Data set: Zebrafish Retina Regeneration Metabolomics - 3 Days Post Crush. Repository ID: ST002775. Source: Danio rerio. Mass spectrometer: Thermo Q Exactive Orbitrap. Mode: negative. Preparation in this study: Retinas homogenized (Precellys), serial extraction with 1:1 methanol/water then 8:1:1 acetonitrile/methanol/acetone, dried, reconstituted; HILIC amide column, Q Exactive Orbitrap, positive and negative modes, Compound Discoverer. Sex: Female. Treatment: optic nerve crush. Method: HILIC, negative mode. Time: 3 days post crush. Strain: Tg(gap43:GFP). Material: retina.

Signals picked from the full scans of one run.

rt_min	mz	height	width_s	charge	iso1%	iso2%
5.16	116.928	9.7e6	6	-	-	-
5.18	89.023	3.7e8	6	1	0	-
5.19	178.037	6.6e6	10	1	7	-
5.21	116.928	1.5e7	3	-	-	-
5.21	158.938	3.2e6	10	-	-	-
5.24	119.034	4.7e6	14	-	-	-
5.26	116.928	1.8e7	4	-	-	-
5.28	226.996	2.5e6	7	1	7	32
5.30	116.928	1.8e7	5	-	-	-
5.31	141.016	6.2e6	8	-	-	-
5.31	194.906	4.4e6	9	-	-	-
5.33	119.034	5.0e6	5	-	-	-
5.33	158.938	4.4e6	7	1	2	4
5.33	262.990	2.3e6	16	-	-	-
5.35	201.038	6.1e6	22	1	7	1
5.37	217.012	2.3e7	4	1	7	8
5.40	352.946	3.4e7	5	1	9	22
5.40	187.001	2.5e7	7	1	5	7
5.40	450.923	1.4e7	5	1	10	27
5.40	548.900	5.1e6	5	1	11	36
5.40	338.930	3.7e6	5	1	9	22
5.40	646.878	2.5e6	5	1	15	40
5.40	240.952	2.4e6	5	-	-	-
5.42	156.990	6.3e8	5	1	0	1
5.42	142.974	3.8e7	6	1	4	8
5.42	254.968	2.9e7	5	1	7	14
5.42	157.993	2.5e7	5	1	2	1
5.44	142.974	3.9e7	5	1	4	7
5.45	141.016	3.9e7	4	1	2	1
5.45	171.027	2.9e6	4	-	-	-
5.47	275.109	2.6e7	5	1	4	2
5.47	269.088	6.5e6	5	1	10	-
5.47	119.034	5.4e6	5	-	-	-
5.49	89.023	6.6e7	4	-	-	-
5.49	286.979	4.3e6	4	-	-	-
5.51	158.938	4.3e6	6	-	-	-
5.52	249.022	9.9e7	4	1	4	8
5.52	89.023	5.9e7	8	-	-	-
5.52	125.010	1.6e7	6	-	-	-
5.52	310.092	1.4e7	6	1	2	4
5.52	499.052	6.2e6	4	1	8	18
5.52	79.956	5.2e6	5	-	-	-
5.52	304.071	3.7e6	6	1	9	7
5.52	116.928	3.6e6	5	-	-	-
5.52	285.002	3.5e6	6	1	11	-
5.52	198.004	2.9e6	3	-	-	-
5.52	223.933	2.6e6	4	-	-	-
5.54	124.006	7.3e8	6	1	0	5
5.54	131.034	4.0e7	4	-	-	-
5.54	128.034	1.9e7	3	1	8	-
5.54	154.017	4.0e6	5	-	-	-
5.54	125.003	2.5e6	6	-	-	-
5.56	146.045	7.2e6	4	-	-	-
5.56	116.071	6.7e6	8	1	6	-
5.58	185.076	1.5e7	10	-	-	-
5.58	206.010	1.0e7	4	1	5	6
5.58	271.005	5.9e6	3	-	-	-
5.58	119.034	5.1e6	5	-	-	-
5.58	179.056	3.9e6	10	1	6	-
5.58	136.107	3.1e6	12	-	-	-
5.58	92.033	3.1e6	6	-	-	-
5.58	245.098	2.8e6	10	-	-	-
5.63	127.000	7.0e7	8	1	3	1
5.63	879.047	3.8e6	6	1	30	-
5.65	141.016	1.5e9	5	1	4	1
5.65	305.024	2.3e8	6	1	8	1
5.65	223.020	2.2e8	7	1	7	1
5.65	387.027	1.4e8	6	1	10	2
5.65	469.030	7.9e7	6	1	13	2
5.65	551.033	4.7e7	6	1	15	4
5.65	633.037	2.6e7	6	1	20	5
5.65	715.040	1.6e7	6	1	19	7
5.65	291.008	1.6e7	6	1	8	1
5.65	209.004	1.1e7	6	1	5	2
5.65	373.011	1.1e7	6	1	9	-
5.65	797.044	6.2e6	6	1	26	8
5.65	455.015	6.1e6	6	1	13	-
5.65	537.018	4.8e6	6	1	17	-
5.65	619.021	2.3e6	6	1	20	-
5.70	141.016	1.2e9	5	1	3	-
5.73	89.023	1.1e7	4	-	-	-
5.73	171.027	1.0e7	14	1	6	1
5.73	226.083	5.6e6	5	1	10	6
5.75	114.055	2.8e6	5	1	5	-
5.79	201.038	5.0e6	6	1	7	1
5.79	119.034	4.9e6	13	-	-	-
5.79	174.002	3.6e6	6	1	3	1
5.80	116.928	6.2e6	6	-	-	-
5.84	117.018	7.8e7	4	1	4	1
5.93	141.016	7.0e7	16	-	-	-
5.93	209.043	7.4e6	5	1	7	-
5.98	158.938	3.2e6	22	-	-	-
6.00	116.928	1.1e7	12	-	-	-
6.00	194.906	3.2e6	16	-	-	-
6.00	129.018	2.5e6	21	-	-	-
6.03	155.001	4.1e6	23	-	-	-
6.03	262.990	3.3e6	14	1	4	7
6.03	172.957	2.8e6	19	-	-	-
6.06	89.023	2.0e7	14	-	-	-
6.06	131.034	4.1e6	5	1	5	-
6.08	196.072	2.6e8	3	1	11	1
6.08	245.043	7.4e6	4	1	6	-
6.10	130.061	1.1e8	5	1	4	-
6.10	261.132	7.3e6	5	1	9	-
6.10	393.154	6.3e6	4	1	20	-
6.10	154.062	3.5e6	5	1	5	-
6.10	197.070	3.5e6	5	1	9	-
6.10	110.071	2.4e6	4	-	-	-
6.13	88.039	4.1e7	5	1	4	-
6.13	283.114	4.1e6	6	1	8	-
6.15	119.034	5.7e6	13	-	-	-
6.17	155.001	4.2e6	7	-	-	-
6.19	181.028	4.0e6	5	1	5	4
6.19	262.990	2.6e6	20	-	-	-
6.20	89.023	1.8e7	25	-	-	-
6.20	116.928	1.3e7	7	-	-	-
6.22	141.016	1.8e7	3	1	4	-
6.24	210.088	4.9e7	6	1	10	1
6.24	384.055	3.2e6	6	1	5	8
6.26	88.039	4.4e6	9	-	-	-
6.27	141.016	1.8e7	14	-	-	-
6.27	194.906	6.1e6	25	-	-	-
6.27	155.001	4.6e6	8	-	-	-
6.27	158.938	2.8e6	122	-	-	-
6.29	116.928	1.4e7	10	-	-	-
6.31	552.206	2.7e6	5	1	24	5
6.36	155.001	4.7e6	6	-	-	-
6.40	116.928	1.2e7	5	-	-	-
6.40	431.142	3.1e6	12	1	17	3
6.41	341.110	1.1e7	10	1	12	2
6.41	377.086	7.5e6	10	1	14	31
6.41	404.105	6.2e6	10	1	13	3
6.41	161.045	6.1e6	6	1	7	1
6.41	401.131	5.4e6	10	1	16	3
6.41	683.227	2.4e6	4	1	28	8
6.45	460.168	3.5e6	5	1	17	-
6.47	141.016	1.4e7	6	-	-	-
6.47	116.928	1.2e7	3	-	-	-
6.47	172.957	6.9e6	13	-	-	-
6.48	155.001	5.2e6	5	-	-	-
6.50	239.077	5.3e7	5	1	9	1
6.50	118.050	4.1e7	4	1	5	1
6.50	179.056	4.1e7	5	1	6	1
6.50	102.055	2.4e7	4	1	4	-
6.50	215.033	1.9e7	4	1	7	32
6.50	116.928	1.9e7	5	-	-	-
6.50	298.115	1.4e7	4	1	10	-
6.50	145.061	8.2e6	3	-	-	-
6.50	147.029	7.4e6	10	1	5	1
6.50	191.019	5.0e6	25	1	8	2
6.50	269.088	4.2e6	4	1	9	3
6.50	129.018	3.9e6	25	1	5	-
6.50	254.089	3.2e6	4	-	-	-
6.52	119.034	5.8e6	22	-	-	-
6.52	325.126	5.4e6	4	-	-	-
6.52	133.013	3.0e6	8	1	5	-
6.52	189.088	2.8e6	4	1	8	-
6.54	295.068	8.4e6	4	-	-	-
6.54	319.028	3.5e6	4	-	-	-
6.54	116.006	2.6e6	3	-	-	-
6.55	102.055	6.2e6	5	-	-	-
6.55	188.056	4.7e6	4	1	7	-
6.57	156.030	2.9e6	5	1	6	-
6.59	174.040	4.6e8	5	1	6	1
6.59	145.061	7.1e7	4	-	-	-
6.59	130.050	1.3e7	4	-	-	-
6.59	273.967	4.5e6	4	1	7	-
6.59	114.019	4.0e6	5	-	-	-
6.59	371.071	2.6e6	3	-	-	-
6.61	107.044	1.0e7	3	1	1	-
6.62	313.114	3.5e6	5	1	10	-
6.64	145.061	1.2e8	7	1	0	1
6.64	319.028	9.1e6	5	1	5	6
6.64	146.064	5.6e6	14	1	2	-
6.64	127.050	3.0e6	14	1	5	-
6.66	107.044	3.4e7	16	1	0	1
6.66	110.984	6.9e6	3	-	-	-
6.66	104.034	6.3e6	7	1	3	9
6.66	119.034	5.6e6	10	-	-	-
6.66	129.018	3.3e6	44	-	-	-
6.66	281.011	2.9e6	5	-	-	-
6.68	118.050	7.0e6	6	-	-	-
6.69	214.048	5.0e7	5	1	6	1
6.69	116.928	1.6e7	7	-	-	-
6.69	147.029	9.0e6	45	-	-	-
6.69	159.077	2.5e6	5	1	7	-
6.69	231.062	2.4e6	4	1	10	-
6.71	155.001	4.8e6	12	-	-	-
6.71	261.073	4.1e6	5	1	8	-
6.71	189.088	2.6e6	10	1	7	-
6.73	110.984	3.3e7	4	1	1	1
6.73	138.970	6.8e6	3	-	-	-
6.73	259.130	2.9e6	5	1	14	-
6.75	257.055	8.2e6	9	1	7	1
6.76	110.984	3.7e7	14	1	1	1
6.76	222.978	3.9e6	9	1	2	2
6.76	78.958	3.1e6	12	-	-	-
6.78	210.910	8.6e6	9	-	-	-
6.78	245.115	5.0e6	10	-	-	-
6.80	110.984	3.5e7	3	-	-	-
6.80	116.928	1.7e7	5	-	-	-
6.80	194.906	1.0e7	28	-	-	-
6.80	188.962	7.8e6	19	1	1	3
6.80	155.001	5.0e6	5	-	-	-
6.80	266.941	4.8e6	18	-	-	-
6.80	302.100	3.9e6	5	1	12	-
6.85	253.050	3.4e6	7	1	7	4
6.88	116.928	2.1e7	9	-	-	-
6.88	205.083	2.4e6	8	1	9	-
6.90	241.012	1.0e7	4	1	7	-
6.90	155.001	5.4e6	12	-	-	-
6.90	193.035	4.0e6	13	1	7	2
6.95	116.928	2.0e7	5	-	-	-
6.97	346.057	1.3e7	13	1	10	1
6.97	175.072	2.8e6	7	1	8	-
7.01	273.039	4.8e7	5	1	7	1
7.01	116.928	2.2e7	9	1	0	3
7.01	141.016	1.1e7	26	-	-	-
7.01	117.928	2.5e6	41	1	7	-
7.08	302.052	1.1e7	5	1	12	2
7.08	308.099	9.0e6	34	-	-	-
7.08	323.029	4.3e6	9	1	10	1
7.08	315.082	2.6e6	5	1	12	-
7.09	171.006	2.9e7	9	1	3	1
7.09	147.048	1.6e7	7	1	15	1
7.09	128.034	1.1e7	7	1	6	-
7.09	102.055	7.6e6	7	1	5	-
7.09	245.971	5.4e6	8	1	6	2
7.09	119.034	5.4e6	25	-	-	-
7.09	318.060	4.2e6	8	1	8	-
7.09	183.970	2.4e6	7	1	5	-
7.11	316.117	7.2e6	5	1	11	-
7.13	347.041	3.5e6	16	1	10	2
7.15	651.220	3.4e6	8	1	25	-
7.18	231.099	4.6e6	5	1	10	2
7.20	116.928	1.6e7	3	-	-	-
7.20	650.217	1.4e7	8	-	-	-
7.22	203.056	2.1e7	28	1	8	1
7.22	563.184	1.5e7	8	1	23	5
7.22	503.163	1.0e7	5	1	19	4
7.23	116.928	1.6e7	4	-	-	-
7.27	96.968	9.0e6	3	-	-	-
7.27	229.012	4.8e6	9	1	5	1
7.27	270.932	2.4e6	9	1	10	-
7.29	194.946	1.9e7	3	-	-	-
7.30	96.968	2.0e7	3	-	-	-
7.30	174.946	8.0e6	18	-	-	-
7.30	268.984	6.5e6	7	1	3	2
7.32	196.894	2.9e7	5	1	0	3
7.34	96.968	2.3e7	5	-	-	-
7.34	191.019	5.6e6	55	1	7	-
7.34	197.895	3.1e6	5	1	12	-
7.34	178.884	2.4e6	16	-	-	-
7.37	606.076	2.4e7	5	1	19	5
7.41	194.946	4.1e7	8	1	0	2
7.41	333.060	3.5e6	4	-	-	-
7.43	96.968	2.4e7	3	-	-	-
7.43	292.924	7.5e6	15	-	-	-
7.43	362.052	5.2e6	14	-	-	-
7.44	116.928	9.1e6	10	-	-	-
7.46	155.001	4.2e6	12	-	-	-
7.48	194.946	4.3e7	5	-	-	-
7.48	96.968	2.4e7	13	1	0	-
7.48	176.935	1.1e7	16	-	-	-
7.48	254.914	5.4e6	16	-	-	-
7.48	197.895	2.9e6	10	-	-	-
7.55	98.955	4.0e6	5	-	-	-
7.57	194.927	1.2e8	4	1	0	8
7.57	196.885	3.8e6	5	-	-	-
7.57	174.937	3.2e6	6	-	-	-
7.60	194.936	9.4e6	9	-	-	-
7.60	356.991	4.4e6	7	1	6	4
7.60	155.001	4.1e6	6	-	-	-
7.60	565.049	2.3e6	6	1	17	4
7.62	96.968	1.5e7	18	-	-	-
7.64	176.935	4.4e6	5	-	-	-
7.65	194.946	1.6e7	14	-	-	-
7.65	259.023	1.5e7	22	1	7	-
7.65	357.000	6.1e6	16	1	7	3
7.65	289.034	3.2e6	14	1	8	-
7.67	116.928	1.1e7	3	-	-	-
7.67	274.873	2.9e6	22	-	-	-
7.69	119.034	4.5e6	12	-	-	-
7.71	141.016	1.0e7	26	-	-	-
7.71	254.914	3.6e6	15	-	-	-
7.76	116.928	1.6e7	8	-	-	-
7.76	174.946	8.8e6	35	-	-	-
7.77	132.029	7.0e6	15	-	-	-
7.77	155.001	4.4e6	10	-	-	-
7.84	147.029	9.1e6	16	-	-	-
7.88	133.013	6.4e6	5	-	-	-
7.88	308.099	3.3e6	42	1	13	-
7.90	191.019	5.0e6	70	1	7	-
7.90	155.001	4.8e6	8	-	-	-
7.91	147.029	1.1e7	4	-	-	-
7.93	119.034	4.6e6	12	-	-	-
7.95	132.029	1.1e7	16	-	-	-
7.97	275.089	2.5e6	5	1	12	-
7.98	155.001	4.8e6	4	-	-	-
7.98	216.854	3.7e6	61	-	-	-
8.00	194.906	9.3e6	70	-	-	-
8.04	116.928	2.3e7	13	-	-	-
8.09	141.016	1.2e7	4	-	-	-
8.11	227.044	2.6e6	20	1	5	-
8.12	132.029	1.3e7	9	1	4	1
8.12	135.029	3.3e6	75	1	4	-
8.14	155.001	4.9e6	12	-	-	-
8.16	116.928	2.4e7	28	-	-	-
8.16	119.034	4.5e6	5	-	-	-
8.16	129.018	2.9e6	79	-	-	-
8.18	147.029	1.3e7	18	-	-	-
8.21	141.016	1.2e7	8	-	-	-
8.21	119.034	4.5e6	6	-	-	-
8.23	117.928	2.8e6	213	-	-	-
8.26	302.052	2.5e6	15	1	13	2
8.28	155.001	4.9e6	7	-	-	-
8.30	241.060	2.6e6	40	1	7	-
8.32	203.056	1.3e7	72	1	8	1
8.35	179.124	9.9e6	25	-	-	-
8.35	133.013	7.9e6	7	-	-	-
8.35	119.034	4.6e6	10	-	-	-
8.40	155.001	4.8e6	15	-	-	-
8.42	141.016	1.2e7	10	-	-	-
8.42	259.023	7.7e6	19	1	7	2
8.42	119.034	4.8e6	14	-	-	-
8.49	141.016	1.2e7	9	-	-	-
8.49	133.013	8.4e6	9	-	-	-
8.53	239.115	3.4e6	8	1	12	-
8.56	145.097	7.5e6	20	1	6	-
8.59	133.013	7.8e6	19	-	-	-
8.63	119.034	4.7e6	15	-	-	-
8.65	155.001	4.6e6	8	-	-	-
8.68	141.016	1.3e7	7	-	-	-
8.70	172.957	4.0e6	41	-	-	-
8.72	234.976	2.9e6	216	1	7	2
8.84	320.063	1.5e7	9	1	12	2
8.84	305.069	6.9e6	8	2	21	-
8.84	611.146	5.2e6	8	1	21	9
8.84	302.052	3.5e6	9	1	14	1
8.86	133.013	7.6e6	4	-	-	-
8.94	116.928	1.9e7	5	-	-	-
9.00	116.928	2.0e7	6	-	-	-
9.01	119.034	4.4e6	17	-	-	-
9.03	141.016	1.4e7	35	-	-	-
9.08	155.001	4.3e6	14	-	-	-
9.10	116.928	1.7e7	6	-	-	-
9.14	154.062	3.6e6	20	-	-	-
9.21	116.928	1.8e7	7	-	-	-
9.24	116.928	1.7e7	3	-	-	-
9.24	201.025	1.7e7	30	1	6	2
9.24	154.062	9.1e6	8	-	-	-
9.40	116.928	1.7e7	12	-	-	-
9.41	154.061	1.5e7	9	-	-	-
9.48	116.928	1.8e7	6	-	-	-
9.54	116.928	1.8e7	15	-	-	-
9.54	141.016	1.3e7	6	-	-	-
9.55	119.034	4.4e6	26	-	-	-
9.61	154.061	1.8e7	12	1	7	-
9.66	154.061	1.7e7	18	1	7	-
9.75	141.016	1.4e7	10	-	-	-
9.87	116.928	1.4e7	4	-	-	-
9.89	141.016	1.4e7	5	-	-	-
9.92	116.928	1.5e7	4	-	-	-
9.94	119.034	4.3e6	8	-	-	-
9.99	154.061	1.4e7	8	-	-	-
10.08	141.016	1.4e7	7	-	-	-
10.15	141.016	1.5e7	8	-	-	-
10.15	217.003	7.5e6	92	-	-	-
10.23	141.016	1.5e7	5	-	-	-
10.29	141.016	1.6e7	9	-	-	-
10.29	116.928	1.4e7	6	-	-	-
10.29	155.001	3.6e6	7	-	-	-
10.30	235.974	3.3e6	203	-	-	-
10.34	119.034	4.1e6	5	-	-	-
10.41	116.928	1.3e7	12	-	-	-
10.44	141.016	1.5e7	7	-	-	-
10.44	119.034	4.4e6	15	-	-	-
10.44	155.001	3.6e6	10	-	-	-
10.55	141.016	1.6e7	5	-	-	-
10.57	116.928	1.3e7	13	-	-	-
10.58	119.034	4.4e6	6	-	-	-
10.58	155.001	3.6e6	12	-	-	-
10.62	141.016	1.5e7	5	-	-	-
10.74	154.061	9.2e6	6	-	-	-
10.76	116.928	1.2e7	10	-	-	-
10.78	116.928	1.3e7	3	1	0	-
10.79	155.001	3.7e6	6	-	-	-
10.83	141.016	1.6e7	4	-	-	-
10.85	154.061	8.9e6	4	-	-	-
10.85	155.001	3.6e6	4	-	-	-
10.86	141.016	1.6e7	21	-	-	-
10.90	119.034	4.2e6	4	-	-	-
11.00	141.016	1.5e7	5	-	-	-
11.00	116.928	1.5e7	10	-	-	-
11.00	155.001	3.7e6	4	-	-	-
11.04	141.016	1.4e7	4	-	-	-
11.06	116.928	1.6e7	5	-	-	-
11.09	155.001	4.1e6	5	-	-	-
11.18	141.016	1.2e7	25	-	-	-
11.19	116.928	2.2e7	10	-	-	-
